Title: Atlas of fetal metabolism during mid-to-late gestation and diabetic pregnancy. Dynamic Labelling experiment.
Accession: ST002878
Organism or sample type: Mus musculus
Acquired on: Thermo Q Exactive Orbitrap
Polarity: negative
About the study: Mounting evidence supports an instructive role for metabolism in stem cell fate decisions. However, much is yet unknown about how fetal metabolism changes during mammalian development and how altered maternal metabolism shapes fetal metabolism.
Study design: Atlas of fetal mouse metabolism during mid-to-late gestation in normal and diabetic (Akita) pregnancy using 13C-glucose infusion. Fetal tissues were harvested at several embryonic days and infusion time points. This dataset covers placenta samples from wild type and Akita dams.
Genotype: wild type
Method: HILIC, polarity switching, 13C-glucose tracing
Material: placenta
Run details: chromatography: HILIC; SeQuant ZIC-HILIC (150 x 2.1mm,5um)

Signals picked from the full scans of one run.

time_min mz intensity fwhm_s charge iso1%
0.70 196.0637 2.9e4 60 - -
0.70 92.9265 2.7e4 43 - -
0.70 94.9236 2.0e4 40 - -
0.70 304.8551 1.0e4 30 - -
0.70 198.8910 9.9e3 17 - -
0.70 344.8477 9.4e3 13 - -
0.70 185.9632 9.2e3 30 - -
0.70 410.8194 9.1e3 20 - -
0.70 210.1123 9.0e3 40 - -
0.76 458.8248 6.1e4 57 - -
0.76 118.9502 2.5e4 63 - -
0.76 224.0117 1.7e4 53 - -
0.76 158.9428 1.4e4 50 - -
0.76 76.9575 1.4e4 43 - -
0.76 500.8142 1.3e4 36 - -
0.76 191.9222 1.3e4 43 - -
0.76 238.8837 1.3e4 27 - -
0.76 566.7861 1.0e4 23 - -
0.76 882.6809 9.8e3 23 - -
0.76 120.9473 9.1e3 47 - -
0.81 246.0562 6.4e4 53 - -
0.81 166.0453 2.5e4 67 - -
0.81 248.0531 2.3e4 57 - -
0.87 710.7450 1.9e4 57 - -
0.87 417.1784 1.3e4 53 - -
0.87 227.0556 1.2e4 46 - -
0.87 85.9578 1.1e4 40 - -
0.87 126.0546 8.3e3 40 - -
0.92 555.8046 1.4e4 47 - -
0.92 133.0505 1.0e4 43 - -
0.92 237.0904 7.7e3 43 - -
0.98 189.0760 8.7e3 53 - -
0.98 126.9334 8.6e3 27 - -
1.03 162.9659 9.7e3 26 - -
1.03 71.0124 7.5e3 30 - -
1.09 262.1440 9.6e3 40 - -
1.09 243.0865 9.1e3 50 - -
1.09 188.9469 8.1e3 30 - -
1.15 305.2146 1.1e4 60 - -
1.15 646.7815 1.0e4 43 - -
1.15 547.8259 8.7e3 33 - -
1.20 145.0856 8.9e3 30 - -
1.20 746.7422 8.8e3 33 - -
1.20 173.1170 8.0e3 23 - -
1.20 94.9824 8.0e3 27 - -
1.20 235.1805 7.8e3 27 - -
1.20 292.1910 7.6e3 30 - -
1.20 155.0893 7.6e3 50 - -
1.20 330.1700 7.3e3 13 - -
1.25 166.0624 1.2e4 60 - -
1.25 666.7778 1.1e4 40 - -
1.25 490.8562 1.0e4 43 - -
1.25 580.3103 1.0e4 40 - -
1.25 131.0698 9.8e3 66 - -
1.25 139.0750 9.7e3 20 - -
1.25 571.8202 9.3e3 30 - -
1.25 661.7880 8.2e3 50 - -
1.25 223.1077 8.2e3 27 - -
1.25 88.0390 8.1e3 27 - -
1.25 196.0965 7.2e3 40 - -
1.31 166.0463 2.8e4 76 - -
1.31 808.7496 1.3e4 56 - -
1.31 604.8077 1.2e4 27 - -
1.31 567.7986 1.1e4 17 - -
1.31 833.2765 1.1e4 73 - -
1.31 907.8017 8.8e3 23 - -
1.37 392.8785 1.4e4 27 - -
1.37 624.8032 1.4e4 23 - -
1.37 120.9950 1.1e4 40 - -
1.37 434.8539 9.7e3 27 - -
1.37 540.8176 9.1e3 36 - -
1.37 914.7139 9.1e3 43 - -
1.37 657.7901 8.8e3 27 - -
1.37 532.9381 8.3e3 13 - -
1.37 109.0281 7.8e3 30 - -
1.42 318.9213 2.5e4 40 - -
1.42 167.0524 2.5e4 40 - -
1.42 424.8854 1.6e4 47 - -
1.42 551.8254 1.2e4 30 - -
1.42 297.0459 9.5e3 43 - -
1.58 653.2984 8.3e4 13 - -
1.58 241.0713 5.7e4 22 - -
1.64 772.5255 1.8e5 12 - -
1.64 774.5409 1.2e5 18 - -
1.69 595.2869 1.7e5 9 - -
1.69 213.1485 1.5e5 22 - -
1.69 269.1385 1.4e5 18 - -
1.69 241.1435 1.0e5 16 - -
1.69 249.1483 8.4e4 24 - -
1.69 183.1376 6.5e4 31 - -
1.69 187.1327 6.3e4 27 - -
1.69 227.1644 6.3e4 16 - -
1.74 892.5673 1.2e5 12 - -
1.74 890.5524 1.2e5 12 - -
1.74 169.1220 8.5e4 18 - -
1.74 864.5350 8.2e4 12 - -
1.74 199.1327 5.2e4 30 - -
1.79 894.5835 1.7e5 18 1 48
1.79 355.1664 1.6e5 18 - -
1.79 134.8932 1.5e5 15 - -
1.79 816.5369 1.5e5 15 1 47
1.79 395.2429 1.1e5 15 - -
1.79 145.0492 1.1e5 15 - -
1.79 200.1280 9.7e4 18 - -
1.79 185.1170 8.6e4 28 - -
1.79 826.5578 8.2e4 18 - -
1.79 143.0699 8.0e4 18 - -
1.79 139.1113 6.0e4 15 - -
1.79 221.1536 5.9e4 40 - -
1.79 227.1277 5.1e4 28 - -
1.79 850.5579 4.8e4 12 - -
1.79 169.0856 4.6e4 28 - -
1.84 616.4693 1.7e5 12 - -
1.84 156.1015 1.4e5 25 - -
1.84 431.1334 1.2e5 15 - -
1.84 159.1012 7.1e4 22 - -
1.84 113.0594 6.6e4 37 - -
1.84 852.5725 5.7e4 21 - -
1.84 141.0907 5.6e4 40 - -
1.88 210.1488 1.7e5 15 - -
1.88 163.1114 8.5e4 15 - -
1.88 142.0859 5.8e4 19 - -
1.88 215.0914 5.4e4 19 - -
1.88 187.0963 4.9e4 40 - -
1.88 196.1329 4.8e4 22 - -
1.88 269.1750 4.2e4 18 - -
1.88 417.1781 4.1e4 15 - -
1.88 145.0856 3.7e4 15 - -
1.94 419.2552 1.5e5 12 - -
1.94 492.3081 1.4e5 12 - -
1.94 568.3601 1.2e5 12 - -
1.94 192.9870 1.0e5 12 - -
1.94 155.0700 9.7e4 15 - -
1.94 183.1013 9.1e4 18 - -
1.94 184.1330 9.1e4 15 - -
1.94 99.0437 7.3e4 19 - -
1.94 241.1073 5.3e4 15 - -
1.94 153.0906 5.2e4 19 - -
1.94 199.0963 5.2e4 19 - -
1.99 149.0594 1.4e5 15 - -
1.99 381.2024 9.3e4 24 - -
1.99 483.1144 8.5e4 15 - -
1.99 391.2243 7.9e4 16 - -
1.99 142.1224 5.5e4 15 - -
1.99 297.2424 4.1e4 13 - -
2.04 192.0653 1.8e5 13 - -
2.04 107.0488 8.6e4 19 - -
2.04 187.0850 6.6e4 22 - -
2.04 347.2217 6.2e4 13 - -
2.04 226.1074 5.6e4 10 - -
2.04 145.1219 4.4e4 22 - -
2.04 201.0757 3.8e4 22 - -
2.09 156.0652 1.4e5 13 - -
2.09 201.1123 1.1e5 13 - -
2.09 209.0896 1.0e5 23 - -
2.09 151.0386 9.1e4 31 - -
2.09 221.0919 8.9e4 13 - -
2.09 152.0703 8.1e4 40 - -
2.09 136.8902 7.0e4 22 - -
2.09 180.9248 6.7e4 47 - -
2.09 237.0904 4.3e4 10 - -
2.09 451.0887 4.1e4 13 - -
2.09 159.0648 4.0e4 77 - -
2.09 123.0549 3.2e4 84 - -
2.09 152.0339 2.6e4 54 - -
2.09 111.0437 2.6e4 61 - -
2.15 139.0056 1.7e5 57 - -
2.15 144.0440 1.6e5 17 - -
2.15 612.7942 1.1e5 54 - -
2.15 506.8301 1.1e5 64 - -
2.15 246.8971 1.1e5 33 - -
2.15 138.0546 1.1e5 47 - -
2.15 824.7229 8.8e4 40 - -
2.15 347.8845 7.9e4 51 - -
2.15 546.8227 7.6e4 57 - -
2.15 367.8806 7.4e4 47 - -
2.15 718.7587 5.9e4 30 - -
2.15 652.7868 4.5e4 27 - -
2.15 166.0603 3.8e4 87 - -
2.15 173.0442 3.1e4 81 - -
2.15 166.0450 3.0e4 23 - -
2.15 121.0329 3.0e4 17 - -
2.15 166.0588 2.9e4 23 - -
2.20 246.0563 8.6e4 27 - -
2.20 286.8896 7.1e4 33 - -
2.20 352.8608 5.9e4 27 - -
2.20 392.8534 5.1e4 27 - -
2.20 930.6867 4.9e4 34 - -
2.20 384.8928 4.2e4 107 - -
2.20 196.0639 4.0e4 20 - -
2.20 248.8941 3.7e4 39 - -
2.20 458.8248 3.4e4 23 - -
2.20 231.0764 3.3e4 34 - -
2.20 188.0704 3.0e4 23 - -
2.20 337.0375 2.8e4 13 - -
2.20 168.0567 2.6e4 84 - -
2.20 224.0119 2.0e4 20 - -
2.20 359.8921 1.9e4 57 - -
2.20 354.8577 1.7e4 20 - -
2.20 801.8377 1.3e4 54 - -
